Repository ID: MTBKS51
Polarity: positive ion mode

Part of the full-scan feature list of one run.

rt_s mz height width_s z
293 208.070 5.5e2 6 -
293 341.076 4.4e2 4 -
293 698.166 4.3e2 3 1
293 1415.188 4.2e2 3 1
293 207.412 3.3e2 3 -
293 323.069 3.1e2 3 1
293 1074.113 2.9e2 4 -
293 207.478 2.4e2 3 -
293 679.125 1.7e2 4 -
293 392.033 1.5e2 6 -
293 517.119 1.4e2 3 1
295 469.167 1.4e2 5 -
296 365.163 2.3e2 3 1
297 207.053 1.4e3 3 -
297 358.104 6.4e2 4 1
297 735.058 6.4e2 4 1
297 734.051 3.5e2 4 -
297 435.012 3.3e2 5 -
297 341.077 2.9e2 4 -
297 436.016 1.9e2 5 1
297 379.032 1.8e2 4 -
297 365.036 1.5e2 10 1
298 705.096 3.7e2 4 -
298 394.997 2.7e2 4 1
298 325.049 2.4e2 10 -
312 222.095 5.0e2 4 1
312 384.140 3.2e2 4 1
312 518.010 1.6e2 4 1
312 124.111 1.4e2 4 1
312 437.050 2.4e2 4 -
325 575.155 9.5e2 6 1
341 575.155 1.5e2 8 -
341 202.124 2.0e2 6 1
343 369.110 1.5e2 6 -
353 422.113 1.6e2 7 1
353 236.107 1.2e3 7 -
353 398.155 8.8e2 6 1
353 451.064 4.5e2 7 1
353 532.027 3.0e2 6 1
353 875.248 2.7e2 6 1
353 138.127 2.6e2 7 -
353 237.114 2.0e2 7 -
353 238.109 1.8e2 7 -
354 218.102 1.7e2 7 -
355 202.124 1.6e2 8 1
355 252.106 1.4e2 9 -
357 414.150 1.5e2 9 -
376 543.189 2.3e2 9 1
510 158.961 2.8e2 361 1
536 387.167 1.4e3 13 1
536 418.213 2.8e2 5 1
536 404.196 2.7e2 6 1
536 105.069 1.8e2 9 1
536 790.349 1.8e2 4 1
537 418.211 2.9e2 32 -
740 484.371 1.4e2 40 -
837 139.988 1.4e2 84 -
845 614.464 1.4e2 49 -
896 282.274 2.6e2 16 1
903 1241.489 1.4e2 10 1
905 482.439 1.7e2 4 -
906 468.436 1.4e2 13 -
906 621.249 3.6e3 12 1
906 620.242 1.2e3 11 -
907 454.395 1.7e2 8 -
907 528.408 1.4e2 21 -
911 506.456 1.6e2 22 -
912 492.440 1.4e2 43 -
913 111.522 1.9e2 49 -
913 454.393 1.4e2 4 -
915 536.500 1.6e2 18 1
915 186.979 1.4e2 8 -
915 139.988 3.1e2 54 -
915 184.985 3.0e2 78 -
915 100.508 2.9e2 50 -
916 243.882 1.5e2 65 -
916 143.961 1.7e2 58 -
916 480.440 1.6e2 51 -
916 182.963 1.6e2 62 -
918 593.256 9.5e2 10 1
918 141.983 1.6e2 19 -
919 112.015 5.4e2 61 -
919 111.016 9.3e2 131 -
919 482.449 1.8e2 12 1
919 572.459 1.4e2 3 -
923 506.455 1.8e2 44 -
924 550.517 1.7e2 3 -
924 440.354 1.4e2 4 -
926 520.472 2.1e2 32 -
926 140.996 1.4e2 71 -
927 186.980 1.4e2 31 -
929 510.484 2.2e2 28 -
930 546.482 1.7e2 53 -
931 508.470 2.2e2 79 -
933 480.437 1.4e2 20 -
934 496.464 2.1e2 45 -
936 580.555 1.5e2 6 -
937 482.453 1.7e2 3 -
937 528.405 1.6e2 29 -
937 512.500 1.4e2 27 -
937 510.482 2.3e2 38 -
938 440.345 1.5e2 7 -
938 522.485 2.5e2 56 -
939 560.498 1.8e2 70 -
939 614.492 1.8e2 4 -
939 574.507 1.5e2 4 -
940 338.333 1.5e2 16 1
941 520.468 1.9e2 16 -
941 574.513 1.7e2 25 -
941 669.269 1.5e2 7 1
942 614.476 1.6e2 6 -
942 494.456 2.0e2 54 -
943 570.458 1.8e2 6 -
943 512.496 1.5e2 9 -
944 580.554 1.6e2 7 -
944 526.515 1.5e2 36 -
944 551.512 1.5e2 27 -
946 520.468 1.9e2 33 -
946 536.498 2.7e2 92 1
946 538.511 2.4e2 13 -
947 524.499 2.6e2 66 -
947 562.513 2.2e2 69 -
947 548.498 2.2e2 82 -
947 496.462 1.9e2 18 -
947 395.210 1.8e2 10 1
947 538.515 2.5e2 22 -
948 549.499 1.4e2 18 -
949 932.592 2.1e2 16 1
949 588.527 1.7e2 45 -
949 563.508 1.4e2 30 -
949 534.484 2.2e2 69 -
949 532.462 1.8e2 5 -
950 484.374 2.2e2 42 -
950 406.921 1.4e2 9 -
950 592.557 2.0e2 35 -
950 574.509 1.8e2 21 -
951 576.527 2.2e2 64 -
951 602.540 1.6e2 41 1
951 526.417 1.4e2 6 -
951 591.525 1.6e2 3 -
951 480.429 1.5e2 8 -
951 408.918 1.5e2 9 -
951 551.513 1.4e2 8 -
951 523.482 1.4e2 18 -
952 512.502 1.5e2 15 1
952 535.478 1.4e2 31 -
952 540.529 1.7e2 30 -
954 565.530 1.5e2 22 -
954 572.458 2.1e2 18 -
955 531.398 2.9e2 9 -
955 550.515 2.7e2 41 -
955 554.542 1.7e2 24 -
955 552.529 2.5e2 62 -
955 578.544 2.4e2 58 -
957 496.468 1.6e2 4 -
957 454.364 1.5e2 9 -
957 634.602 1.4e2 17 -
957 526.517 1.4e2 39 1
958 564.529 2.6e2 47 -
958 284.291 2.3e2 9 1
958 532.461 1.5e2 17 -
959 590.542 2.1e2 67 -
959 551.512 1.4e2 37 -
959 540.529 1.7e2 12 -
960 549.495 1.5e2 14 -
960 623.267 1.4e2 6 -
961 311.308 3.4e2 8 1
961 570.450 1.9e2 34 -
961 573.458 1.4e2 9 -
962 310.300 1.1e3 8 -
962 602.538 1.5e2 41 -
963 568.559 1.5e2 12 1
963 614.470 1.5e2 6 -
963 618.571 1.5e2 44 1
965 496.465 1.5e2 25 -
966 600.494 1.4e2 4 -
966 556.439 1.4e2 7 -
966 579.543 1.5e2 17 -
967 566.544 2.3e2 57 1
967 482.416 2.0e2 12 -
967 658.499 1.5e2 3 -
967 577.526 1.4e2 35 -
970 592.555 2.1e2 35 -
970 594.567 1.6e2 6 -
970 336.317 4.2e2 7 1
970 468.398 1.7e2 5 -
970 540.530 1.5e2 5 -
970 618.565 1.4e2 7 -
971 614.492 2.3e2 34 -
971 520.462 1.6e2 7 -
971 550.518 2.0e2 5 -
971 588.523 1.5e2 30 -
972 628.522 1.4e2 5 -
973 658.490 1.4e2 14 -
974 540.522 1.5e2 5 -
974 526.411 1.4e2 4 -
974 582.571 1.4e2 27 -
974 454.370 1.7e2 4 -
975 538.514 2.0e2 23 -
975 445.314 1.5e2 22 -
975 528.402 2.1e2 32 -
976 628.178 2.3e2 2 -
976 615.491 1.4e2 8 -
976 489.367 1.4e2 5 -
976 410.341 1.4e2 46 -
977 570.443 1.7e2 5 -
977 609.545 1.5e2 5 -
978 630.257 1.5e2 6 -
979 1212.519 7.7e2 6 -
979 621.252 1.9e2 6 -
979 454.365 1.6e2 3 -
979 1213.518 1.0e4 5 1
979 606.262 2.1e3 9 -
979 607.859 1.7e3 4 -
979 655.256 1.2e3 5 1
979 639.261 1.1e3 6 1
979 607.645 6.3e2 3 -
979 1235.510 3.6e2 5 1
979 1261.511 3.4e2 5 1
979 1229.523 3.3e2 4 1
979 671.251 3.0e2 7 1
979 1245.521 2.6e2 4 1
979 689.261 2.0e2 6 1
979 694.269 1.8e2 5 1
979 608.840 1.7e2 4 -
979 609.006 1.6e2 2 -
979 678.265 1.6e2 4 -
980 608.263 7.7e3 4 -
980 609.285 2.1e3 6 1
980 623.268 4.9e2 5 1
980 673.266 3.0e2 5 1
980 638.254 2.9e2 6 -
980 1819.791 2.9e2 3 1
980 1279.518 1.5e2 5 1
980 701.261 1.4e2 5 1
980 622.259 4.1e2 5 -
980 606.570 2.5e2 37 -
981 920.656 1.4e2 9 1
982 876.628 2.1e2 8 1
983 926.549 7.6e2 4 1
983 586.466 1.7e2 7 -
983 585.440 1.6e2 3 -
984 931.502 2.3e2 5 1
984 832.605 2.2e2 9 1
984 572.450 2.0e2 6 -
984 498.387 1.4e2 29 -
985 568.558 1.5e2 21 -
986 524.493 1.6e2 12 1
986 793.542 1.5e2 9 1
986 789.584 1.5e2 10 -
987 578.541 2.0e2 26 -
987 554.535 1.4e2 6 -
987 566.540 2.0e2 6 -
988 744.553 3.4e2 5 1
988 788.580 2.9e2 9 -
988 572.443 2.1e2 10 -
988 550.515 1.8e2 16 -
988 568.550 1.5e2 5 -
988 594.572 1.7e2 25 -
988 749.517 1.5e2 10 1
988 534.480 1.4e2 28 -
988 542.415 1.4e2 2 -
989 566.547 1.7e2 3 -
989 620.589 1.4e2 6 -
990 744.559 3.8e2 9 1
990 618.569 1.4e2 23 1
990 701.547 2.1e2 6 -
990 628.524 1.4e2 4 -
990 556.439 1.4e2 9 -
991 702.524 1.6e2 25 1
991 582.568 1.4e2 15 -
992 700.536 4.1e2 9 1
992 447.314 2.6e2 4 -
992 552.522 1.7e2 8 -
992 656.514 4.2e2 8 -
992 614.483 2.3e2 5 1
993 484.372 2.6e2 46 -
993 101.069 4.5e2 125 -
994 566.537 1.9e2 4 -
994 612.488 4.1e2 8 -
994 667.176 1.7e2 5 -
995 570.449 2.1e2 30 -
995 657.518 2.0e2 12 -
995 573.434 1.9e2 15 -
995 454.369 1.9e2 18 -
995 668.179 1.6e2 4 -
996 525.460 1.8e2 7 -
996 357.254 1.4e2 37 -
996 610.164 1.5e3 9 1
996 568.463 3.7e2 7 1
996 624.178 2.3e2 8 -
996 625.182 1.5e2 8 -
997 524.449 3.6e2 3 -
997 529.402 2.0e2 10 -
997 548.489 1.5e2 6 -
997 484.368 2.3e2 3 -
997 494.443 1.5e2 22 -
998 480.419 1.8e2 21 -
998 441.344 1.5e2 3 -
998 485.371 2.0e2 23 1
998 538.506 1.8e2 6 -
999 526.416 1.7e2 52 -
1000 391.270 1.8e3 4 -
1000 392.278 6.1e2 4 -
1000 413.256 5.5e2 4 1
1000 803.516 2.8e2 4 1
1000 279.155 2.8e2 4 1
1000 468.390 1.4e2 4 -
1001 149.022 4.6e2 5 1
1001 167.034 1.7e2 5 -
1002 393.294 2.5e2 7 -
1002 371.303 2.5e2 4 -
1004 582.561 1.4e2 4 -
1004 614.481 1.9e2 7 -
1004 632.580 1.4e2 7 -
1005 445.310 1.4e2 20 -
1006 538.502 1.9e2 11 -
1006 410.342 1.4e2 9 -
1006 602.536 1.4e2 3 -
1007 576.519 1.5e2 8 -
1008 566.533 1.9e2 8 -
1008 594.567 1.8e2 17 -
1008 526.421 1.8e2 7 -
1009 656.537 1.6e2 6 -
1009 572.428 1.7e2 3 -
1009 454.367 1.6e2 3 -
1009 628.522 1.4e2 5 -
1010 658.503 2.3e2 6 -
1010 608.582 1.8e2 31 -
1010 618.565 1.5e2 12 -
1010 573.452 1.4e2 7 -
1011 614.486 2.3e2 11 -
1011 620.581 1.7e2 17 -
1011 622.599 1.4e2 51 -
1011 646.593 1.4e2 24 -
1012 536.148 1.1e3 6 1
1012 562.508 1.7e2 16 -
1012 640.533 1.4e2 3 -
1013 484.373 2.6e2 24 -
1013 607.544 1.5e2 4 -
1013 396.325 1.4e2 74 1
1013 454.363 1.4e2 5 -
1013 556.436 1.4e2 18 -
1014 482.408 1.7e2 12 -
1016 552.521 1.9e2 19 -
1017 785.433 3.4e2 6 1
1017 743.409 3.0e2 6 1
1017 800.451 2.6e2 4 1
1017 703.394 2.4e2 5 -
1017 592.556 2.3e2 50 -
1017 772.463 2.0e2 5 -
1017 789.448 1.8e2 4 -
1017 590.537 1.7e2 32 -
1017 656.537 1.6e2 3 -
1017 648.605 1.6e2 4 -
1017 782.479 1.5e2 5 -
1017 764.499 7.9e3 4 1
1017 585.431 2.0e3 4 1
1017 778.517 1.5e3 4 1
1017 769.459 1.3e3 6 1
1017 834.542 9.2e2 4 1
1017 698.423 5.5e2 5 1
1017 790.509 4.8e2 4 1
1017 792.532 4.3e2 4 1
1017 808.520 4.1e2 4 1
1017 1515.928 3.9e2 4 1
1017 720.392 3.8e2 5 1
1017 658.401 3.4e2 4 1
1017 760.418 3.0e2 5 1
1017 847.539 2.9e2 4 -
1017 831.539 2.8e2 3 -
1017 752.470 2.5e2 4 -
1017 815.498 2.5e2 6 1
1017 817.522 2.0e2 3 -
1017 712.437 1.9e2 4 1
1017 335.264 1.8e2 3 -
1017 567.427 1.7e2 5 -
1017 729.467 1.4e2 3 -
1018 738.451 9.7e2 5 1
1018 1510.969 8.2e2 4 1
1018 848.552 3.6e2 4 1
1018 831.544 3.1e2 3 -
1018 791.512 2.1e2 5 -
1018 748.475 1.9e2 4 -
1018 826.515 1.8e2 4 -
1018 501.364 1.7e2 4 -
1018 663.364 1.5e2 4 -
1018 568.453 1.5e2 10 -
1018 672.410 1.4e2 4 -
1018 732.437 1.7e2 4 -
1018 620.577 1.6e2 4 -
1019 1084.793 6.3e2 3 1
1019 594.566 2.0e2 6 -
1019 663.376 1.6e2 4 -
1020 952.563 1.4e2 4 1
1021 675.652 2.5e3 4 1
1021 339.331 1.9e3 5 -
1021 338.866 8.6e2 4 -
1021 228.192 3.6e2 5 1
1021 321.308 2.9e2 5 -
